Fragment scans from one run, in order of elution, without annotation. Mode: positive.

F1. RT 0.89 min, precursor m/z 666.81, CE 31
[232.32, 13]
[288.92, 16]
[324.88, 50]
[353.37, 83]
[428.18, 11]
[487.87, 18]
[504.23, 15]
[575.82, 67]
[629.59, 60]
[648.38, 100]
[649.18, 24]

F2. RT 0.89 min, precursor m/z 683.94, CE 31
[295.08, 9]
[324.95, 62]
[355.07, 22]
[429.06, 50]
[432.57, 24]
[486.43, 74]
[487.07, 16]
[504.65, 11]
[521.45, 28]
[554.09, 22]
[561.95, 37]
[648.40, 100]
[649.15, 19]
[666.82, 11]

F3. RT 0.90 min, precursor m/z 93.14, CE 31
[57.13, 9]
[75.19, 100]

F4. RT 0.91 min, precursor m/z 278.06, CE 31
[260.13, 100]

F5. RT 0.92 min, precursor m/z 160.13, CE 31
[60.15, 70]
[83.02, 7]
[101.10, 100]
[102.10, 3]

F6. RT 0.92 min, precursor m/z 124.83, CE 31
[57.04, 5]
[68.17, 13]
[69.14, 9]
[79.10, 5]
[81.11, 24]
[82.13, 17]
[83.18, 12]
[95.07, 4]
[96.06, 11]
[97.14, 38]
[106.21, 12]
[107.18, 100]
[108.03, 17]
[125.11, 12]

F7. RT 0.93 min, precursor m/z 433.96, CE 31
[254.99, 38]
[324.93, 27]
[415.48, 5]
[416.13, 20]
[416.81, 100]

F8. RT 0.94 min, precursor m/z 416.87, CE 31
[123.01, 23]
[244.09, 27]
[254.94, 100]
[312.85, 23]
[323.96, 17]
[325.06, 34]
[329.12, 12]
[345.85, 13]
[353.10, 13]
[354.15, 16]
[380.38, 25]
[398.01, 45]
[399.21, 39]
[400.23, 14]

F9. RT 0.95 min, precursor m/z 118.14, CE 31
[72.25, 100]

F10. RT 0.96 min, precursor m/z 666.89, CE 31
[250.17, 64]
[258.34, 30]
[324.66, 24]
[433.38, 18]
[486.90, 82]
[489.33, 26]
[521.61, 24]
[566.43, 100]
[622.72, 51]
[631.56, 62]
[649.06, 87]

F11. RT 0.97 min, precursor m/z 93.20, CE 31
[57.15, 16]
[74.50, 7]
[75.17, 100]

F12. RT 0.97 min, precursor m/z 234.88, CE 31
[72.20, 3]
[118.17, 100]
[163.03, 2]
[175.19, 3]
[179.18, 4]
[188.95, 3]
[190.27, 2]
[191.20, 3]
[216.59, 4]
[217.31, 11]

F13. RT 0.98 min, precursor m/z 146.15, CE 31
[60.10, 15]
[85.35, 3]
[86.09, 21]
[87.09, 85]
[88.07, 3]
[104.09, 77]
[105.21, 3]
[111.14, 2]
[127.03, 7]
[128.14, 100]
[129.13, 46]
[130.06, 2]
[146.26, 3]

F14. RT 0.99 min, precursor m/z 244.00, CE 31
[112.19, 100]

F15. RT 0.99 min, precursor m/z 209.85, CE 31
[112.20, 13]
[134.91, 12]
[139.10, 39]
[161.11, 7]
[163.09, 100]
[164.16, 31]
[166.09, 13]
[167.10, 39]
[173.02, 41]
[179.05, 7]
[181.08, 7]
[191.10, 36]
[192.06, 38]
[194.10, 8]

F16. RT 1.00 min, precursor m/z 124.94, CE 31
[67.23, 7]
[68.11, 25]
[69.14, 34]
[79.14, 10]
[81.03, 37]
[82.16, 24]
[83.28, 14]
[84.11, 6]
[96.12, 34]
[97.13, 76]
[106.01, 43]
[107.18, 100]
[108.17, 10]
[125.16, 7]

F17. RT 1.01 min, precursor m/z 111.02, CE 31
[55.15, 9]
[67.26, 10]
[68.11, 10]
[69.26, 11]
[81.63, 17]
[82.41, 24]
[83.17, 41]
[84.12, 100]
[88.10, 7]
[93.34, 32]
[94.07, 76]
[102.20, 10]
[103.21, 5]
[111.06, 5]

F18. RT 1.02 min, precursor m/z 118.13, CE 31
[72.12, 100]

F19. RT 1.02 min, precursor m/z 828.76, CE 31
[486.57, 59]
[574.59, 95]
[630.02, 37]
[648.73, 53]
[665.14, 100]
[728.79, 81]
[766.20, 45]
[783.33, 65]
[811.20, 84]

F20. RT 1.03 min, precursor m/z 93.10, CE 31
[57.11, 7]
[75.16, 100]

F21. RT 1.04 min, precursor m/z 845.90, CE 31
[266.09, 25]
[325.07, 92]
[486.59, 34]
[555.21, 36]
[570.95, 44]
[648.16, 25]
[666.92, 71]
[674.22, 42]
[770.33, 100]
[810.84, 88]
[828.43, 24]

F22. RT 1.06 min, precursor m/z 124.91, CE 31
[57.17, 9]
[68.16, 9]
[69.15, 12]
[79.03, 8]
[81.15, 22]
[82.38, 12]
[83.18, 7]
[95.16, 5]
[96.28, 14]
[97.11, 40]
[98.20, 7]
[106.32, 14]
[107.10, 100]
[108.15, 12]

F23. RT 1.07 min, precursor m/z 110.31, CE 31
[67.29, 3]
[68.15, 4]
[69.17, 2]
[82.03, 9]
[83.15, 14]
[93.11, 100]
[110.13, 5]

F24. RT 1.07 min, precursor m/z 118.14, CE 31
[72.11, 100]

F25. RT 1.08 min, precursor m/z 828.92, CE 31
[324.95, 70]
[486.62, 100]
[504.54, 6]
[549.05, 8]
[602.35, 10]
[612.44, 6]
[648.32, 26]
[649.00, 25]
[666.11, 7]
[667.08, 11]
[739.17, 4]
[774.82, 20]
[810.53, 25]
[811.21, 11]

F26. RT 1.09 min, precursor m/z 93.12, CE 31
[57.15, 11]
[75.09, 100]

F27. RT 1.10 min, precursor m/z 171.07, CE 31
[124.05, 100]
[125.08, 9]
[153.03, 31]
[154.04, 3]

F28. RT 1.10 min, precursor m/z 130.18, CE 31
[84.10, 100]

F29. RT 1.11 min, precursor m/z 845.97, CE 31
[505.56, 41]
[597.69, 100]
[606.30, 93]
[672.07, 80]
[826.33, 75]

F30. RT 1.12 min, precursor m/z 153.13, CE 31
[107.10, 32]
[136.06, 100]

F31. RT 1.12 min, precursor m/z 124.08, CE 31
[68.19, 1]
[69.07, 2]
[81.21, 5]
[95.11, 6]
[96.18, 2]
[105.91, 4]
[106.96, 4]
[124.04, 100]

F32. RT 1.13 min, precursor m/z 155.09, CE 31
[107.17, 10]
[108.15, 30]
[109.10, 27]
[136.29, 8]
[137.13, 100]
[138.05, 91]

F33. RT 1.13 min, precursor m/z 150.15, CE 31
[104.08, 30]
[133.01, 100]

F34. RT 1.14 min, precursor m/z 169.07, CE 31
[126.08, 6]
[141.04, 100]
[142.10, 5]
[151.02, 14]
[152.11, 29]
[169.11, 3]

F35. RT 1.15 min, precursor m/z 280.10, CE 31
[262.13, 100]

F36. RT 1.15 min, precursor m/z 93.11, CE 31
[57.13, 11]
[75.07, 100]

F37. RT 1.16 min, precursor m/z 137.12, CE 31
[65.11, 15]
[73.21, 9]
[81.12, 17]
[85.04, 2]
[90.14, 7]
[93.04, 7]
[94.07, 3]
[95.12, 11]
[100.11, 10]
[101.12, 6]
[108.15, 6]
[110.23, 5]
[119.03, 100]
[137.15, 77]

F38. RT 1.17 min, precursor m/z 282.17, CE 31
[150.14, 80]
[263.12, 100]
[264.14, 16]

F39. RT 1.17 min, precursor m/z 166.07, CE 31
[120.10, 4]
[131.09, 2]
[148.96, 100]

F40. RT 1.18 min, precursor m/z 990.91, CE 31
[324.61, 15]
[486.77, 93]
[487.68, 18]
[494.91, 24]
[502.99, 45]
[648.96, 100]
[705.16, 15]
[766.47, 15]
[811.00, 63]
[825.73, 28]
[933.60, 62]
[939.45, 42]
[959.63, 49]
[972.55, 31]

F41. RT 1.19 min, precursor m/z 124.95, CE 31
[57.11, 7]
[68.16, 18]
[69.13, 10]
[79.13, 6]
[80.98, 21]
[82.17, 17]
[83.16, 9]
[95.18, 4]
[96.08, 23]
[97.13, 43]
[106.18, 21]
[107.14, 100]
[108.06, 7]
[125.06, 8]

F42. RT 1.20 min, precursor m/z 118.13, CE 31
[72.09, 100]

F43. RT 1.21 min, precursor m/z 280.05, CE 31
[262.11, 100]

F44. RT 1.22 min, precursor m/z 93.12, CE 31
[57.09, 7]
[75.18, 100]

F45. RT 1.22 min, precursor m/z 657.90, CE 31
[486.88, 32]
[527.39, 18]
[540.95, 40]
[554.26, 47]
[576.43, 17]
[595.41, 100]
[627.25, 43]
[639.53, 25]
[648.09, 66]

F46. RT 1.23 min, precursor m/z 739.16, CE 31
[325.34, 33]
[387.14, 37]
[425.03, 31]
[464.12, 17]
[535.24, 28]
[567.55, 28]
[569.74, 45]
[576.42, 100]
[577.33, 28]
[621.22, 23]
[626.86, 42]
[649.64, 29]
[667.23, 22]
[684.39, 37]

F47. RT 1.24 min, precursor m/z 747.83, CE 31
[505.40, 100]
[525.28, 95]
[618.42, 52]
[641.17, 30]
[649.00, 59]
[667.12, 64]
[686.86, 47]
[730.24, 88]

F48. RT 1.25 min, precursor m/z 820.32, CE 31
[261.07, 13]
[270.57, 13]
[325.01, 11]
[495.66, 18]
[576.52, 12]
[585.82, 11]
[648.89, 100]
[656.46, 12]
[677.07, 12]
[729.88, 37]
[738.51, 37]
[750.23, 17]
[797.84, 18]
[810.09, 18]

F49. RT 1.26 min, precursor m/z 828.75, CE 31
[324.70, 47]
[435.28, 21]
[457.72, 21]
[486.10, 76]
[486.85, 37]
[559.52, 12]
[648.49, 100]
[649.09, 81]
[657.75, 24]
[738.45, 20]
[747.71, 21]
[758.82, 14]
[810.08, 21]
[810.77, 86]

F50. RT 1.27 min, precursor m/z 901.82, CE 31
[476.26, 40]
[487.90, 50]
[576.02, 22]
[577.17, 28]
[665.58, 47]
[682.14, 42]
[729.61, 36]
[738.95, 47]
[789.49, 100]
[792.83, 88]
[819.67, 76]
[828.83, 52]
[846.89, 21]
[847.65, 69]

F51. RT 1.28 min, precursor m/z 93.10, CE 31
[57.08, 11]
[75.05, 100]

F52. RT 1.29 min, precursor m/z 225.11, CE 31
[208.05, 100]

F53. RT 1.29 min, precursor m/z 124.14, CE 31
[107.07, 100]

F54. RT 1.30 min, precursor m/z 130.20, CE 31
[84.07, 100]
[85.12, 2]
[102.05, 2]

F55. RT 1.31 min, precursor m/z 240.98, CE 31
[84.13, 24]
[98.19, 4]
[126.18, 2]
[128.13, 34]
[144.11, 17]
[168.16, 3]
[196.11, 100]
[197.14, 8]
[213.20, 7]
[223.06, 5]
[224.08, 7]
[241.15, 5]

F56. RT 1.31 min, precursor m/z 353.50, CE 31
[156.16, 67]
[238.22, 15]
[264.17, 13]
[281.33, 15]
[282.16, 14]
[288.86, 21]
[307.24, 16]
[308.07, 19]
[321.57, 17]
[331.20, 16]
[334.16, 37]
[335.14, 100]
[336.15, 66]
[343.50, 41]

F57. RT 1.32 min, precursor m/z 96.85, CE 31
[55.13, 37]
[67.23, 13]
[68.00, 3]
[69.13, 100]
[70.14, 3]
[79.12, 67]
[88.13, 5]
[97.20, 11]

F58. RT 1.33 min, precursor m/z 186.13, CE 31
[140.07, 26]
[168.10, 6]
[169.06, 100]
[170.12, 4]

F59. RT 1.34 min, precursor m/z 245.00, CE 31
[113.13, 100]

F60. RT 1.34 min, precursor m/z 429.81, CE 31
[140.17, 6]
[169.18, 8]
[186.11, 94]
[237.14, 7]
[294.01, 23]
[341.15, 100]
[342.19, 24]
[353.12, 23]
[371.17, 11]
[398.74, 6]
[399.97, 7]
[402.05, 7]
[412.04, 7]
[413.04, 26]

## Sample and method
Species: Rattus norvegicus
Instrument: Thermo Q Exactive Orbitrap
Study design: Study of cerebral metabolite pools in rat brain after acute cocaine injection and after withdrawal following repeated cocaine, compared with controls.
Method: positive mode, reversed phase C18-PFP
Material: brain tissue
Sample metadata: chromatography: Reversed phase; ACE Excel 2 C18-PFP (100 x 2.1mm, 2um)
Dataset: Cocaine administration and withdrawal
Accession: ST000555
